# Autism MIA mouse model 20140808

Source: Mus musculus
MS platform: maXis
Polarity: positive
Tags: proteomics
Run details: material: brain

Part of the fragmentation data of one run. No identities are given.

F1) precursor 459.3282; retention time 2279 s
95.028:14
125.000:8
149.020:15
171.100:19
177.158:17
184.071:13
207.129:12
215.086:9
245.826:11
326.250:12
353.358:13
415.298:15
415.330:16
455.344:11
457.255:14
457.340:12
459.331:100

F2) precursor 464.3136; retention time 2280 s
69.886:78
124.995:60
127.038:76
156.078:58
157.066:100
165.093:67
184.071:96
188.064:62
188.086:49
210.988:60
227.206:64
229.122:100
238.923:45
244.767:67
337.158:62
370.356:71
379.218:91
391.242:49
393.124:55
399.255:51
435.342:65
447.330:64
459.073:45
460.416:56
461.163:64
461.330:76
462.287:55
462.351:75

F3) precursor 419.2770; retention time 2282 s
167.064:18
192.022:36
225.856:38
294.129:46
315.208:21
318.120:31
324.317:32
349.240:24
363.333:39
380.237:44
381.168:36
393.668:47
413.189:29
415.723:14
416.304:43
416.360:27
416.949:37
417.267:35
417.318:25
417.379:21
419.273:100

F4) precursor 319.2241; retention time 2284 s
158.067:12
245.026:23
259.152:10
278.921:13
317.220:14
317.330:20
319.220:100

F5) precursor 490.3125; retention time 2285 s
145.970:41
146.126:50
150.971:67
184.071:40
244.167:59
252.259:24
254.808:20
255.891:17
264.254:38
292.798:6
311.937:31
376.879:24
425.302:24
427.269:17
442.303:37
487.119:30
487.277:20
487.322:72
487.389:32
488.317:39
488.353:65
488.383:28
488.709:32
490.315:100

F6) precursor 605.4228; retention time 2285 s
104.107:52
125.004:22
133.088:42
197.911:28
226.942:33
262.054:34
262.151:34
263.063:20
280.840:26
341.308:21
401.962:21
413.271:27
476.365:17
481.203:21
504.403:19
520.513:32
521.516:20
538.134:36
538.684:21
542.359:21
546.353:26
560.518:28
563.370:18
563.837:26
586.358:28
592.881:22
602.326:25
602.428:30
603.319:41
603.385:80
603.416:78
603.464:53
605.424:100

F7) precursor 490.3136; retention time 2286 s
102.125:84
151.147:76
193.076:79
197.967:45
206.204:10
222.917:71
246.154:100
282.285:52
321.256:33
339.705:10
342.238:60
375.252:52
376.262:69
415.226:29
448.286:55
458.456:10
486.943:36
487.264:60
487.336:74
487.408:78
488.054:67
488.306:90
488.336:36

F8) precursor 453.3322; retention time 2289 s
137.047:15
189.012:9
212.090:13
223.859:9
253.078:11
259.175:12
295.769:11
315.163:13
352.090:11
386.909:14
388.173:5
393.259:12
399.264:10
400.954:6
410.132:13
413.267:100
414.268:34
414.489:11
414.704:4
415.064:5
415.269:12
416.946:4
417.031:14
419.430:6
430.944:4
435.301:10
449.913:5
451.247:15
451.298:11
453.331:69

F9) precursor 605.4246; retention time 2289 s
104.108:11
127.052:9
226.946:13
252.265:9
264.260:8
277.170:16
331.893:13
395.146:12
411.265:9
413.259:8
417.336:10
449.066:7
467.415:13
471.288:12
472.887:20
487.281:8
488.296:9
510.261:13
531.311:9
541.253:10
548.350:8
556.378:7
568.194:11
570.306:15
570.980:8
576.825:9
601.482:8
602.331:11
602.434:9
603.315:9
603.400:8
603.414:11
605.424:100

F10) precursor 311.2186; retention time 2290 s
119.081:15
252.231:36
271.807:33
309.117:20
309.169:18
309.237:33
309.310:38
311.221:100

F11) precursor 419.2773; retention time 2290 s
70.001:26
221.062:24
259.172:27
259.195:6
265.187:24
279.127:22
293.142:26
295.141:19
299.000:24
299.137:11
308.223:28
317.210:21
322.138:27
324.856:20
338.706:10
340.369:22
345.196:17
347.194:30
347.234:14
349.242:11
358.195:11
363.870:4
412.234:23
416.253:25
416.305:22
416.423:12
416.906:15
417.276:18
417.311:46
417.755:13
419.275:100

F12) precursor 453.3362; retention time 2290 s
60.017:4
171.004:12
185.857:12
218.092:5
230.024:9
252.968:16
257.945:3
260.005:12
261.775:14
267.136:13
283.175:7
291.073:11
301.153:8
371.170:8
376.676:8
411.148:4
413.114:18
413.266:100
413.968:3
414.265:27
415.267:11
415.442:4
416.009:9
416.764:3
416.906:7
419.325:9
431.299:12
431.489:9
450.361:9
451.286:9
453.333:51

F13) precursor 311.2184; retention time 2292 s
147.966:5
161.089:15
198.135:12
219.176:22
245.172:19
269.138:6
270.052:16
308.787:11
309.043:20
309.133:18
309.175:17
311.219:100

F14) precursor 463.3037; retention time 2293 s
98.031:7
109.096:5
112.048:6
126.065:4
127.045:8
141.053:5
142.052:6
142.887:4
156.075:5
162.819:7
163.887:5
171.061:7
186.087:6
199.099:4
215.084:6
264.797:5
270.752:4
291.098:5
299.033:5
301.296:4
332.998:4
333.161:5
337.161:12
340.313:6
373.716:6
377.195:4
379.237:6
399.251:4
419.262:6
441.717:5
460.312:4
460.796:5
461.137:7
461.299:5
463.303:100

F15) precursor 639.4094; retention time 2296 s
145.116:10
146.978:13
171.024:12
184.075:12
214.794:14
222.151:14
230.156:11
232.184:12
239.147:13
251.167:10
251.214:13
256.225:10
283.266:11
284.267:11
296.165:12
311.303:15
312.284:11
313.329:11
342.223:11
359.255:15
424.761:14
425.211:12
509.986:16
513.283:13
523.469:12
526.292:14
574.314:13
594.329:16
635.924:22
636.400:17
636.499:12
637.191:15
637.387:15
637.441:19
637.805:18
639.408:100

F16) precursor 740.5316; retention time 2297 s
95.086:15
109.094:15
139.074:14
146.981:48
149.131:15
164.005:23
184.071:100
217.231:17
239.245:15
241.159:16
294.852:20
302.184:17
322.872:14
356.816:16
360.220:17
365.896:15
374.446:16
399.250:20
399.990:19
425.916:20
460.782:17
469.664:20
537.526:18
575.489:18
577.531:19
581.359:15
603.523:21
672.398:17
684.483:20
684.516:20
694.417:14
728.508:14
732.530:27
736.515:16
738.471:30
738.513:35

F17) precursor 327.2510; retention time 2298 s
188.003:10
215.091:13
227.020:15
260.212:14
269.157:13
311.325:9
325.155:11
325.257:11
327.251:100

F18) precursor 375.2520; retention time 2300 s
121.065:63
132.975:70
207.133:75
216.968:15
258.145:70
339.689:75
351.377:15
365.083:98
372.280:100
373.178:80
373.239:70

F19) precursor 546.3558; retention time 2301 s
104.106:44
104.124:23
135.001:27
146.976:23
159.056:24
169.025:21
171.063:24
193.192:27
202.064:14
259.127:13
261.195:18
283.224:21
285.286:23
287.146:13
305.154:17
309.130:21
341.310:16
342.311:47
343.217:16
361.275:14
367.210:21
413.283:25
441.395:14
458.353:14
482.316:13
487.272:40
488.276:21
488.305:16
492.266:22
510.350:22
510.836:26
529.323:26
543.313:20
543.365:14
544.263:15
546.353:100

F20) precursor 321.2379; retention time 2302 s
63.955:33
121.107:28
217.121:14
225.116:33
231.839:6
256.970:27
304.109:17
304.192:29
319.137:25
319.225:55
319.251:39
321.235:100

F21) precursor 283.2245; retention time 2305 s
132.158:21
152.148:31
193.848:22
208.138:25
217.115:18
239.994:18
281.170:25
281.202:27
283.221:100

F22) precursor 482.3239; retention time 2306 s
198.051:19
203.109:31
211.219:27
231.240:30
265.250:19
272.305:31
309.001:28
310.309:24
310.358:34
319.871:24
335.255:19
340.221:29
341.313:100
342.316:30
349.233:27
359.203:30
365.752:22
369.286:27
391.281:17
413.253:42
414.257:24
438.234:15
464.295:27
464.937:15
480.230:23
480.308:28
480.531:27
482.324:90

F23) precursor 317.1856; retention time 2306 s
134.999:22
152.023:4
186.130:23
186.198:6
206.766:24
214.070:25
245.081:28
247.125:20
247.794:4
249.179:17
254.246:35
289.205:16
295.088:26
315.154:48
315.208:20
315.264:24
317.185:100

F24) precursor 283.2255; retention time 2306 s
105.950:22
111.080:17
132.959:21
214.990:19
217.030:15
225.145:15
237.824:8
239.258:17
240.157:12
283.222:100

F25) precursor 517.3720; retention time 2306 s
132.053:26
207.095:18
221.094:17
226.065:15
260.139:12
263.886:14
264.271:30
282.277:22
289.202:13
311.158:13
322.747:19
323.398:15
375.209:21
404.845:12
413.258:22
417.294:19
459.222:12
475.948:19
487.215:13
490.516:16
501.325:14
502.493:16
507.493:20
514.307:24
514.406:11
515.282:19
515.357:53
517.370:100

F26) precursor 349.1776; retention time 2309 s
136.052:17
151.095:38
171.918:37
187.086:21
209.118:33
222.157:48
266.113:25
268.050:37
305.283:37
307.214:30
321.285:37
324.046:42
346.278:32
347.139:38
347.154:21
347.170:51
347.184:14
347.195:60
347.270:42
349.175:100

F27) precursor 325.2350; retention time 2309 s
119.087:20
202.862:27
213.968:11
226.119:24
268.264:39
282.866:36
284.135:12
285.293:26
310.310:29
322.241:32
323.212:23
323.251:34
325.234:100

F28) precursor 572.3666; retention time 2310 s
104.112:40
146.983:43
149.037:38
175.145:31
210.152:24
283.228:32
291.286:20
293.186:18
313.284:34
348.205:24
349.185:23
367.340:19
367.367:23
368.324:24
375.183:30
386.272:20
389.292:28
434.252:16
513.296:15
514.283:20
515.287:14
515.327:19
518.193:20
537.388:23
565.094:8
566.376:7
569.252:16
569.323:30
569.391:23
569.470:20
570.276:12
570.362:23
572.373:100

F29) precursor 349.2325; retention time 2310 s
90.018:27
160.960:24
180.098:21
184.069:47
191.945:11
194.109:26
197.973:25
208.139:27
221.855:16
224.097:13
250.176:22
260.050:36
264.141:26
266.772:26
291.221:25
304.251:69
346.241:24
347.198:18
347.260:47
347.284:21
349.229:100

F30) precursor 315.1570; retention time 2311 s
231.204:20
233.222:21
245.072:40
246.072:21
251.019:4
270.193:15
292.332:27
300.169:15
313.172:29
313.209:26
315.157:100

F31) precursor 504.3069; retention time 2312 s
155.065:33
161.806:14
171.108:14
171.201:18
186.076:18
188.056:21
204.053:24
232.084:21
243.118:28
291.234:17
295.160:19
296.141:26
341.303:44
370.988:21
381.192:20
421.223:26
438.434:17
443.257:14
443.328:19
457.158:17
461.260:34
462.274:13
465.332:17
475.362:19
485.272:18
485.364:27
501.277:18
501.385:22
501.417:18
501.450:17
502.158:16
502.341:16
502.370:22
504.306:100

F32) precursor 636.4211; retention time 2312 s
126.011:100
131.102:66
139.037:60
143.106:52
170.926:71
177.105:60
184.070:78
192.130:58
227.956:52
263.121:62
268.147:55
273.185:69
277.176:72
311.242:49
311.277:55
329.243:63
385.220:58
411.316:83
421.285:51
431.261:55
467.793:69
496.316:54
499.333:51
513.292:91
555.337:74
563.029:72
572.361:52
632.402:54
633.345:51
633.429:91
633.508:72
634.141:69
634.323:49
634.414:49
634.524:57

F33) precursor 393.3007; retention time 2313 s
115.085:17
120.082:18
149.023:19
185.114:15
189.129:20
198.146:23
211.126:22
249.914:17
293.154:12
325.228:32
326.228:17
329.247:24
340.353:16
345.231:19
347.195:15
347.314:13
350.292:15
377.191:17
390.310:15
391.176:16
391.245:17
391.320:29
393.297:100

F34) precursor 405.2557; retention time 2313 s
105.036:68
174.211:48
176.106:86
177.118:70
184.090:76
188.099:79
193.186:59
202.126:100
203.117:48
214.946:59
216.140:61
218.153:71
220.175:59
247.155:86
264.273:76
265.276:59
293.120:53
300.834:48
304.125:85
307.199:68
332.167:73
333.157:48
333.211:73
334.163:56
335.112:52
337.205:71
341.267:80
345.175:50
347.169:55
349.199:64
350.194:77
358.183:65
364.935:64
372.206:56
403.226:67
403.309:50

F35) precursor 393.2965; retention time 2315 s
119.087:21
149.025:18
149.041:16
150.034:19
178.992:22
184.063:16
190.985:13
202.101:12
223.124:18
225.250:12
228.115:13
238.290:11
262.888:19
264.271:23
264.302:26
281.770:15
284.017:19
301.106:11
307.182:5
329.245:24
333.317:12
345.202:15
353.284:17
358.073:18
363.986:18
368.029:12
391.181:42
391.205:19
391.281:12
393.296:100

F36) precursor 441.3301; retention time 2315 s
119.085:32
199.141:24
286.193:23
309.983:21
314.181:32
332.145:29
371.168:25
373.247:29
374.193:21
375.255:10
401.256:25
414.848:12
422.301:15
438.309:21
439.159:21
439.271:5
439.327:25
441.327:100

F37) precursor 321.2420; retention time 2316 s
110.929:89
207.087:100
265.060:29
285.078:73
288.128:64
305.092:37
319.132:59
319.173:52
319.209:87
319.253:87
319.313:25
319.349:27

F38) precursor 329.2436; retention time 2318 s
90.999:43
112.955:25
120.004:30
151.923:19
158.102:36
198.171:22
201.017:37
228.942:21
236.213:4
240.270:19
240.912:34
243.726:29
282.284:25
286.250:13
286.281:25
290.200:24
301.169:21
310.320:19
311.673:6
327.204:33
327.247:28
327.287:30
329.241:100

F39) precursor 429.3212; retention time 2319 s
133.101:25
156.058:21
163.012:25
165.083:17
223.130:19
226.967:25
260.040:23
317.248:6
323.258:11
329.251:11
332.229:20
341.219:14
346.322:12
361.985:17
363.212:21
365.246:16
387.319:25
389.400:10
397.271:17
407.498:3
424.343:12
425.269:17
426.262:13
426.293:24
427.301:10
427.308:47
427.429:18
429.316:100

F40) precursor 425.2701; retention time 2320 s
119.089:23
128.069:37
130.997:36
140.933:33
141.035:29
148.031:31
174.059:43
215.089:13
228.145:22
235.142:34
272.892:30
276.101:33
297.206:32
301.138:43
316.268:37
323.180:29
327.271:29
351.172:27
357.129:33
363.212:34
371.160:28
377.222:29
422.220:23
423.160:32
423.264:30
423.340:8
425.272:100
